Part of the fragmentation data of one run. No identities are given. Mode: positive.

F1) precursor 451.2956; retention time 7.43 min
449.1818|17, 437.2757|23, 436.2817|175, 422.2036|21, 393.2389|78, 314.2802|112, 313.2740|999, 313.2252|16, 313.1822|14, 295.2240|14, 283.2791|33, 282.2807|210, 279.2744|25, 274.2218|14, 274.0245|20, 234.1621|17, 190.9690|17, 179.0458|56, 155.0101|34, 124.0192|25, 119.0864|14, 83.8992|19

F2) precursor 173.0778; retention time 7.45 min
173.0781|999, 159.9787|100, 151.9405|103, 131.9306|124

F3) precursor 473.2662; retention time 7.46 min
471.3851|100, 471.2983|96, 468.2062|90, 449.1898|130, 434.2348|290, 433.2349|999, 433.1907|171, 415.2131|119, 410.3421|94, 375.3188|69, 364.9767|69, 317.7308|69, 313.2719|389, 313.2333|65, 308.9415|82, 210.9747|102, 195.0056|77, 176.9922|67, 174.1233|90, 165.0881|71, 149.0779|73, 147.0859|71

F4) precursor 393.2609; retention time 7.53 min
393.2589|999, 382.7077|114, 379.3253|162, 378.2577|153, 361.2483|136, 335.1833|140, 309.1746|101, 288.1621|92, 254.0679|101, 252.2775|171, 227.1449|158, 216.1170|105, 213.1533|123, 200.9766|149, 197.0123|92, 155.0075|145, 154.0201|153, 130.8859|96, 127.0733|101, 125.1296|110, 115.0423|131, 109.1001|110

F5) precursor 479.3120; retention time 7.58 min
479.3146|999, 477.2566|51, 463.3325|37, 460.3427|27, 441.0409|26, 436.3193|25, 422.1535|32, 364.3270|30, 339.2821|130, 308.2927|102, 284.1289|30, 251.0376|34, 228.1300|25, 219.1045|40, 212.1029|35, 189.1280|39, 173.1362|27, 149.0938|80, 143.0826|25, 137.1286|27, 111.0506|33, 97.1021|25

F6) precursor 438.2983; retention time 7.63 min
438.3018|999, 397.2744|138, 383.2936|118, 356.2548|118, 284.3041|169, 266.2858|385, 233.1592|118, 216.1872|142, 213.9522|150, 209.0812|142, 206.9856|122, 204.1579|126, 197.0326|145, 191.1402|216, 191.0764|181, 187.1455|161, 175.1419|130, 149.0966|126, 123.0799|334, 121.1024|145, 95.0843|118, 81.0687|122

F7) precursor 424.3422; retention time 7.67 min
424.3439|999, 422.4462|43, 422.3300|60, 408.3089|49, 369.0477|54, 331.8945|49, 323.2050|44, 281.1730|64, 261.2092|51, 243.2122|48, 238.9580|59, 231.0849|44, 213.0851|52, 207.1690|51, 203.1727|41, 195.1232|52, 149.0934|78, 143.0899|52, 132.9567|43, 86.0310|41, 85.0270|316, 83.0894|62

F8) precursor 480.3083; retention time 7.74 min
480.3023|999, 477.2584|192, 472.3401|166, 462.2951|404, 442.3325|161, 426.3355|197, 425.3401|161, 373.2453|177, 339.2871|540, 328.3139|166, 310.3143|172, 296.0605|222, 216.0642|187, 202.0956|172, 184.0713|328, 180.1977|182, 176.0812|172, 165.0919|323, 124.9983|293, 121.0655|187, 104.1059|444, 86.0940|247

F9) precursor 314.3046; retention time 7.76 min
314.3017|999, 311.1711|115, 296.2966|119, 295.1728|123, 292.0132|115, 286.2923|132, 284.3041|127, 281.1023|123, 269.1823|86, 255.0241|95, 254.2822|136, 242.1527|103, 242.0079|99, 241.1865|95, 203.1805|90, 195.0816|95, 169.0567|90, 149.0581|132, 123.1126|86, 100.8944|86, 86.0597|107, 81.0676|107

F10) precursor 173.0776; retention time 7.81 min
173.0774|999, 156.9728|52, 155.9726|60, 150.0157|73, 149.9371|65, 148.0267|52, 133.9239|47, 131.9285|138, 130.9647|109, 128.1057|67, 126.9752|57, 108.9116|52, 102.9470|47

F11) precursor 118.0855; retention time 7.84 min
118.0861|999, 93.9490|45

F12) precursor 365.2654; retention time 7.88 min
365.2677|999, 363.2655|92, 347.2697|29, 346.2030|58, 321.2315|48, 318.0047|46, 317.1519|37, 300.2290|27, 291.9285|27, 270.8806|27, 234.1399|44, 222.9750|25, 211.0245|35, 205.1959|39, 195.1252|40, 152.0544|46, 138.0560|64, 135.1154|79, 123.0795|58, 123.0402|37

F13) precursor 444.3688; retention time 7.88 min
444.3668|999, 442.3672|32, 442.3396|45, 425.3323|37, 424.3390|34, 398.3458|43, 367.2941|31, 263.2379|37, 255.2119|32, 237.1120|43, 222.1437|31, 204.1217|53, 196.8976|45, 186.0696|32, 177.1575|31, 177.1241|36, 148.1198|30, 147.1178|31, 145.0474|70, 133.1001|33, 86.0972|38, 85.0267|161

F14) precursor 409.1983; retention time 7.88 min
409.1971|999, 373.2798|69, 372.2681|71, 371.2887|97, 360.1938|58, 357.2322|50, 340.1994|56, 340.0692|56, 281.2977|52, 279.0668|54, 268.2917|56, 234.0404|86, 225.9177|80, 169.1003|52, 163.0763|101, 152.0885|104, 139.0430|58, 137.0588|101, 131.1111|56, 123.0442|203, 121.0993|58, 120.0791|52

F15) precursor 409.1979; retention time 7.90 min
409.1992|999, 394.2080|52, 392.2751|47, 363.1609|60, 322.2620|43, 302.2144|58, 289.2184|45, 275.1175|45, 241.2024|40, 233.1955|49, 231.1842|65, 219.0132|45, 195.1150|61, 189.1328|58, 177.1684|110, 163.1141|47, 147.1185|52, 137.1408|88, 136.9304|52, 123.0422|74, 121.0973|50, 111.0866|54

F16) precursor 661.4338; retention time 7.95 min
661.4337|336, 510.2975|41, 471.7598|38, 389.1859|97, 377.9346|40, 367.3200|70, 365.2184|54, 339.2921|38, 338.1704|37, 335.2612|41, 331.0016|41, 309.1895|47, 273.2605|37, 230.1544|244, 229.1542|999, 228.2321|41, 180.0784|38, 155.0679|36, 135.1139|45, 135.0566|37, 132.0856|55, 131.0864|54

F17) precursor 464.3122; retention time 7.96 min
464.3150|999, 462.3570|37, 461.3098|46, 446.3025|68, 438.1746|35, 429.4084|35, 427.3332|56, 386.7979|33, 352.2346|43, 313.2762|82, 311.3110|92, 310.3125|39, 301.0571|35, 293.3021|161, 292.3000|395, 251.1114|34, 249.1713|47, 185.1345|35, 155.0095|98, 147.1160|33, 130.0402|30, 95.0835|40

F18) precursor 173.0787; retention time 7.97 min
173.0765|999, 157.9889|75, 149.9390|171, 138.9540|131, 133.9293|79, 130.9404|48, 126.9785|105, 114.9311|101, 107.9509|118

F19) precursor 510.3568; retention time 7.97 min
510.3546|843, 508.3845|413, 508.2704|280, 508.2381|192, 507.2688|713, 497.1543|91, 484.5461|105, 453.3238|119, 407.2737|91, 339.2893|184, 337.2700|147, 290.2828|105, 263.0473|116, 255.0544|85, 195.0002|147, 184.0741|999, 173.0172|175, 169.1227|91, 129.0953|110, 129.0124|93, 105.1118|93, 104.1067|331

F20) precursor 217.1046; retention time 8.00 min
217.1026|999, 198.9087|77, 191.9904|77, 181.0999|101, 174.0410|70, 133.9277|84, 97.9937|115, 80.0569|108

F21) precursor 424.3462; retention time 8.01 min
424.3407|999, 422.3556|76, 422.2055|58, 386.2744|67, 381.7328|74, 287.1726|67, 283.2431|72, 279.0937|115, 272.2542|72, 245.2302|121, 219.1823|67, 203.1787|74, 197.1388|99, 165.0756|108, 163.0732|121, 161.1291|74, 131.0814|70, 123.0780|72, 109.0996|56, 101.0598|74, 85.0314|207, 75.0413|65

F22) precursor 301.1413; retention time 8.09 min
301.1374|999, 299.2750|82, 299.2056|100, 291.1886|117, 289.1898|106, 283.1897|127, 268.1548|155, 261.0496|76, 255.9922|93, 255.0783|124, 251.1419|93, 226.1213|76, 217.1973|69, 199.9697|86, 184.0694|106, 159.0175|65, 135.1144|110, 133.0991|86, 129.0269|76, 124.9948|62, 82.0739|148, 75.0429|89

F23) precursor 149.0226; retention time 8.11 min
149.0261|999, 130.0863|105, 130.0533|151

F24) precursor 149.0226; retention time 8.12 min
149.0221|999, 121.0269|106

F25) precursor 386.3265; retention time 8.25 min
384.7245|112, 384.3289|125, 366.1724|76, 307.2660|95, 283.0719|76, 269.2590|145, 232.1716|148, 226.0490|89, 215.1767|118, 209.0655|72, 201.0123|92, 189.1688|79, 189.0280|82, 177.0592|108, 158.0039|76, 146.0733|148, 139.0209|79, 133.0631|76, 123.1148|95, 117.0549|999, 90.0463|112, 83.0890|122

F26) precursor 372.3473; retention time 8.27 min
372.3459|999, 370.3231|63, 370.2813|209, 370.2330|69, 354.3320|69, 346.1727|66, 335.2599|63, 329.0491|69, 328.3204|232, 311.3133|123, 311.1443|74, 310.3083|470, 306.3043|60, 280.2612|74, 236.0871|72, 187.0985|60, 149.1317|66, 149.0558|66, 123.0449|74, 117.0677|74, 97.0618|72, 88.0768|83

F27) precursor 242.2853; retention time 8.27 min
242.2843|999, 225.1526|109, 225.1106|82, 224.0959|109, 223.0939|118, 221.9355|132, 217.0700|95, 202.1902|127, 183.0326|77, 155.0073|109, 154.9888|123, 139.9987|141, 136.9506|86, 118.9436|86, 85.1010|145

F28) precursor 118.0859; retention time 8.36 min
118.0863|999, 76.9347|123

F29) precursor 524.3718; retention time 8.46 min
524.3724|999, 522.3024|30, 521.3183|29, 521.2963|24, 509.3135|29, 508.3072|40, 507.3605|27, 506.3647|36, 482.3762|36, 481.3625|86, 422.2704|27, 421.2649|81, 354.3019|62, 342.3090|34, 341.3075|328, 339.2165|25, 184.0742|753, 125.0000|41, 116.9970|26, 106.0483|43, 104.1061|162, 88.0379|39

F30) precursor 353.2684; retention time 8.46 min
353.2722|999, 351.1581|118, 319.2596|113, 262.1829|146, 261.2245|396, 243.2081|122, 241.1799|113, 238.1439|151, 218.2066|141, 202.0817|104, 187.1482|368, 167.0242|236, 165.0391|132, 159.1224|108, 149.1333|302, 133.0883|108, 126.0568|118, 119.0750|108, 109.0998|344, 93.0651|330, 87.0447|113, 81.0701|269

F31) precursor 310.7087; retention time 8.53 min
309.1376|107, 308.7002|193, 308.2063|126, 308.1493|82, 301.1854|131, 300.2002|149, 299.7010|218, 299.2016|999, 293.2677|87, 292.2649|669, 289.6955|114, 288.1959|121, 274.0948|169, 264.2694|206, 249.1717|198, 240.1632|352, 214.0648|107, 189.1617|94, 123.1142|136, 119.0859|84, 116.0036|164, 97.9314|79

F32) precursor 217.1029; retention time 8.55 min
217.1045|999, 205.0018|55, 196.1108|426, 193.9619|80, 171.0020|49, 167.0242|227, 160.9873|64, 131.0827|61, 131.0068|104, 126.0534|89, 98.9745|77, 95.0859|162, 93.0666|80, 91.0575|92, 80.9500|83

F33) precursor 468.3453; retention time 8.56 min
468.3454|999, 466.3698|28, 466.3187|128, 465.3516|25, 453.3372|82, 452.3379|25, 451.3626|36, 451.3323|31, 450.3329|123, 426.3017|79, 425.3011|384, 425.2237|25, 327.3240|34, 294.3127|67, 283.1727|43, 218.1539|23, 173.0198|48, 155.0061|37, 142.0267|49, 141.1598|33, 137.0652|23, 133.1011|33

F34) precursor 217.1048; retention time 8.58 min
217.1038|999, 210.9770|65, 196.1080|103, 193.9699|53, 175.1111|75, 151.9365|109, 149.0074|81, 135.9219|53, 113.9639|78, 81.0776|128

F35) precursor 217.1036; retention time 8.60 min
217.1050|999, 210.9843|197, 205.1144|103, 181.1623|82, 176.9736|99, 174.9905|74, 167.0269|99, 152.8957|115, 133.9292|82, 122.1039|53, 92.0489|99

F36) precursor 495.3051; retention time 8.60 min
495.3088|621, 481.3476|92, 466.3526|92, 436.7689|108, 403.2973|112, 357.1810|92, 355.3177|141, 326.1030|122, 325.2429|95, 287.0559|115, 255.2095|122, 247.0581|174, 229.0466|552, 182.0797|115, 181.9796|112, 173.0193|457, 157.0146|99, 156.0132|118, 155.0097|999, 134.1005|99, 107.0858|164, 98.9847|148

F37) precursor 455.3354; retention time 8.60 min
455.3337|999, 453.2051|58, 452.8264|98, 440.3461|58, 439.3558|96, 437.3190|56, 419.2547|88, 378.9010|56, 338.3418|60, 336.1772|58, 304.1656|68, 230.0839|66, 221.1954|56, 219.1704|48, 187.1427|52, 155.0030|48, 154.9418|54, 103.0341|56, 96.0881|66, 88.1125|66, 85.0977|60, 81.0697|52

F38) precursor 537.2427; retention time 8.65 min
537.2488|999, 534.3467|78, 531.4606|81, 523.3817|76, 507.5056|71, 478.2393|127, 477.2360|94, 476.2841|74, 448.2446|92, 420.2248|87, 403.4376|81, 368.1291|104, 366.3124|104, 352.1432|90, 349.9958|71, 334.2046|74, 323.1466|87, 321.1306|311, 252.1107|76, 234.9706|78, 189.1636|81, 130.0829|78

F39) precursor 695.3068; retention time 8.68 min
695.3083|922, 693.4752|57, 692.4323|77, 692.3907|53, 666.7567|41, 648.5221|43, 565.2675|134, 564.2670|413, 564.2321|111, 563.2655|999, 563.0547|39, 504.2487|134, 489.2331|54, 488.3417|39, 445.2268|87, 443.0323|47, 368.2020|62, 308.0908|53, 189.1300|48, 174.1392|48, 141.8198|44, 136.0908|47

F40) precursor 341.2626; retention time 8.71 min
341.2643|999, 339.4091|110, 339.3394|57, 339.2491|155, 339.2263|69, 329.7545|107, 321.2726|51, 320.8518|57, 301.1323|66, 300.2979|75, 299.3063|57, 288.0986|66, 282.2787|113, 244.1224|63, 240.2309|83, 237.9974|60, 227.0753|95, 165.1254|81, 163.0807|66, 121.1012|60, 109.0994|89, 95.0864|60

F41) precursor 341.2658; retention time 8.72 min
341.2645|999, 339.3414|37, 339.2514|164, 339.1151|49, 337.8383|37, 337.2232|69, 326.2955|51, 293.2074|88, 289.2447|55, 240.2278|60, 179.1393|58, 177.1184|25, 169.0307|74, 137.1331|51, 124.0784|42, 122.1026|55, 120.0873|62

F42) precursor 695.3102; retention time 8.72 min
695.3063|309, 693.3917|37, 693.2402|35, 638.3433|30, 566.2828|36, 565.2672|99, 564.2676|266, 563.2634|999, 562.2752|35, 548.2295|33, 505.2584|57, 504.2484|63, 489.2315|40, 446.2368|36, 445.2352|50, 432.2261|27, 351.2864|43, 319.6617|27, 306.1128|30, 285.0834|27, 284.1570|32, 155.1017|34

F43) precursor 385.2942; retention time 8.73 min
385.2915|999, 383.3368|154, 383.2613|38, 370.3354|44, 362.7210|53, 344.9756|36, 343.3435|66, 339.1804|42, 319.2468|64, 319.1673|28, 311.0745|34, 289.1096|27, 281.1763|53, 205.0278|28, 191.0252|61, 184.1293|61, 177.0919|38, 167.1427|61, 161.1259|36, 159.1195|45, 149.1329|104, 135.1108|44

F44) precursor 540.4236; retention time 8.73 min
540.4267|999, 538.2446|45, 537.2543|76, 524.3976|36, 523.4034|44, 479.8936|44, 477.2246|43, 459.2411|36, 446.2272|37, 427.3230|39, 383.0121|48, 366.3396|62, 366.3138|61, 366.2835|37, 341.3242|180, 340.3216|858, 300.2953|40, 284.2705|146, 283.2633|361, 184.0733|76, 123.1157|170, 83.0886|38

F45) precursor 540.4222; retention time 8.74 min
540.4268|999, 537.3818|28, 537.2547|65, 477.2910|32, 404.4855|30, 387.1585|32, 382.3383|36, 381.3253|39, 372.1206|28, 367.3474|52, 366.3295|48, 342.3318|46, 341.3247|221, 340.3216|686, 340.2546|30, 339.9361|36, 300.2906|73, 284.2661|51, 283.2633|410, 252.1476|28, 124.1163|45, 123.1184|86

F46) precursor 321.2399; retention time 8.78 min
321.2412|999, 319.1133|86, 309.9019|100, 307.6975|104, 305.2510|75, 297.1173|97, 296.1618|79, 267.9100|75, 256.9686|75, 252.1396|75, 233.1978|104, 232.1846|197, 221.0505|100, 196.9510|79, 187.1417|79, 183.0120|93, 174.0354|115, 161.1343|79, 141.9821|150, 134.0113|100, 129.0719|64, 119.0876|100

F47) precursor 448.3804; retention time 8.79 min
431.3209|250, 416.3028|87, 398.9702|94, 393.3423|83, 388.3185|177, 387.3251|999, 361.2129|87, 317.2453|239, 317.2048|159, 289.2170|80, 285.1670|80, 277.2186|87, 177.1695|90, 176.9741|98, 175.9901|80, 174.1328|80, 165.0927|98, 163.0735|181, 162.1244|98, 138.0643|170, 137.0589|811, 109.1006|90

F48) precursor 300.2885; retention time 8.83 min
300.2902|999, 292.0351|58, 283.2661|71, 282.2790|103, 276.1593|82, 263.2388|58, 256.1763|131, 255.1554|71, 240.1632|79, 239.2143|74, 235.2399|63, 223.1178|89, 206.2647|97, 195.2016|60, 169.0903|84, 165.1297|79, 161.1319|58, 139.0950|82, 133.0999|55, 109.0606|92, 97.1011|60, 95.0826|60

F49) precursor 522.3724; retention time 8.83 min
519.3054|46, 382.3525|124, 381.3508|318, 379.3388|67, 354.3016|44, 353.3053|147, 341.3183|54, 297.2597|70, 287.2835|49, 260.9551|51, 245.2242|63, 241.1901|63, 229.1981|57, 210.0813|63, 159.1190|67, 155.0992|51, 142.0256|999, 135.1195|51, 131.0913|53, 127.1009|43, 110.1018|44, 95.0849|51

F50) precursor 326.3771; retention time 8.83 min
326.3806|999, 309.1742|47, 303.7020|60, 292.1914|205, 288.9518|60, 277.1177|92, 267.2505|98, 266.2760|82, 261.0367|66, 254.0948|79, 249.1097|92, 237.2171|98, 236.0289|73, 233.1561|82, 186.2207|130, 185.1282|57, 185.0634|104, 171.0803|92, 138.0661|57, 123.0415|82

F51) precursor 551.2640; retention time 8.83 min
551.2645|999, 544.9099|43, 535.8761|42, 535.2332|62, 531.3264|50, 527.9892|65, 527.4613|40, 524.2684|65, 523.2722|171, 508.2455|46, 485.3568|47, 469.2324|49, 463.2630|53, 421.2390|49, 405.1731|62, 392.2056|56, 362.9215|43, 247.0385|49, 193.1638|62, 173.0233|43, 167.0246|40, 163.1434|50

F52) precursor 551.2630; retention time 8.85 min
551.2664|999, 541.3555|137, 537.5026|112, 537.0031|105, 536.2302|126, 524.2726|148, 519.8614|108, 508.2477|245, 495.2783|115, 463.2563|119, 454.9647|105, 435.2212|130, 278.2812|94, 250.1901|101, 242.2824|90, 233.0488|97, 222.9204|90, 215.1696|94, 201.1616|90, 189.0872|94, 163.0821|101, 121.0253|101

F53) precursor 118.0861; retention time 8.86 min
118.0859|999, 94.9425|66

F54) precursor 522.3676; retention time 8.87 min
522.3672|119, 507.3342|64, 506.1222|68, 498.4883|62, 495.0952|70, 494.3551|66, 489.2801|70, 409.3103|62, 391.8216|75, 383.2500|70, 381.3541|232, 353.3065|999, 297.2508|77, 269.2212|75, 257.2296|70, 189.1640|64, 162.1049|66, 161.1334|97, 161.0063|68, 142.0262|570, 104.1079|60, 98.9807|72

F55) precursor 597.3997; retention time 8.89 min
597.4055|182, 595.3231|93, 544.8684|89, 543.3953|132, 543.3621|288, 481.3689|93, 469.1360|93, 428.3571|159, 427.3507|175, 423.3259|116, 421.3631|172, 404.3609|208, 403.3560|999, 351.2344|86, 219.0716|132, 166.0506|99, 160.0105|119, 152.0673|93, 147.0451|96, 123.0443|433, 113.0568|103, 87.0463|106

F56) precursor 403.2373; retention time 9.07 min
403.2367|999, 388.2170|103, 387.2076|74, 374.1912|35, 373.1898|123, 372.1838|31, 360.1823|26, 359.1750|46, 358.1740|24, 347.1776|31, 345.1554|56, 333.1580|31, 228.1367|161, 216.1376|33, 213.1117|27, 212.1017|25, 202.1216|106, 198.0896|26, 189.1126|34, 188.1064|125, 174.0918|90, 173.0826|35

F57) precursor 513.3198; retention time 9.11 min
511.5029|47, 496.3140|47, 495.3080|44, 493.1589|32, 477.3346|63, 477.2970|77, 422.2683|35, 421.3272|29, 374.2612|40, 371.3712|28, 369.3480|137, 342.3113|157, 341.3044|999, 337.2072|75, 334.7125|27, 261.2713|31, 161.1320|53, 155.0112|71, 147.1125|34, 142.0265|315, 135.1170|46, 123.1177|43

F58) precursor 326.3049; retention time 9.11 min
326.3069|999, 324.3236|170, 308.3097|129, 304.6831|98, 299.0978|114, 293.1706|98, 281.1222|79, 268.9368|98, 267.1685|102, 265.2511|76, 263.2434|102, 197.1211|114, 180.9037|106, 139.0716|83, 121.1006|61, 109.1010|148, 97.0980|45

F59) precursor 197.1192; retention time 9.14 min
197.1165|378, 188.9732|62, 188.8122|62, 185.0342|189, 179.1840|50, 175.1483|93, 167.0223|374, 150.0134|85, 149.0107|999, 137.1308|201, 134.1065|96, 132.9419|62, 131.0000|417, 125.9620|81, 123.1178|85, 109.1013|158, 105.0781|150, 100.9893|154, 95.0854|120, 93.0701|116, 81.0686|216

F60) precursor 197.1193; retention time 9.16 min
197.1192|536, 176.2254|151, 172.9513|110, 167.0244|582, 156.1799|179, 151.1279|101, 151.0181|92, 150.0127|87, 149.0123|999, 137.1264|105, 130.9964|165, 123.0788|50, 118.9974|105, 109.1022|92, 95.0875|229, 95.0496|119, 92.9708|133, 86.9739|96, 79.0551|160

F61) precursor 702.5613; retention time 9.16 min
700.3531|25, 513.3665|25, 380.2935|30, 379.2754|40, 378.2661|104, 377.2647|507, 374.2578|36, 359.6864|25, 351.6702|47, 351.3113|25, 350.2951|53, 350.1628|33, 349.2884|229, 348.2847|999, 348.2144|25, 347.1909|35, 345.1616|36, 337.1791|27, 285.2403|29, 282.2819|25, 245.2260|27, 166.0597|28

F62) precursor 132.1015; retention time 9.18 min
132.1028|999, 113.9645|49, 87.0961|62, 86.0950|392, 85.0372|80

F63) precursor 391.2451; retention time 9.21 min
391.2467|999, 389.3001|72, 389.2336|72, 374.8227|45, 373.3137|152, 333.1517|36, 312.1396|36, 276.9366|35, 270.1847|61, 253.1431|53, 233.9887|39, 226.0591|45, 205.1267|49, 186.0009|39, 159.1178|39, 149.0576|33, 143.0871|41, 135.1171|38, 126.0203|33, 123.0421|91, 111.0809|39, 89.0660|45

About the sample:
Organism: Mus musculus
Mass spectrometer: maXis
Preparation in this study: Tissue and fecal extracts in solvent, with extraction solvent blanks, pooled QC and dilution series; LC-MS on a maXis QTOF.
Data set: CalTech murine model autism study
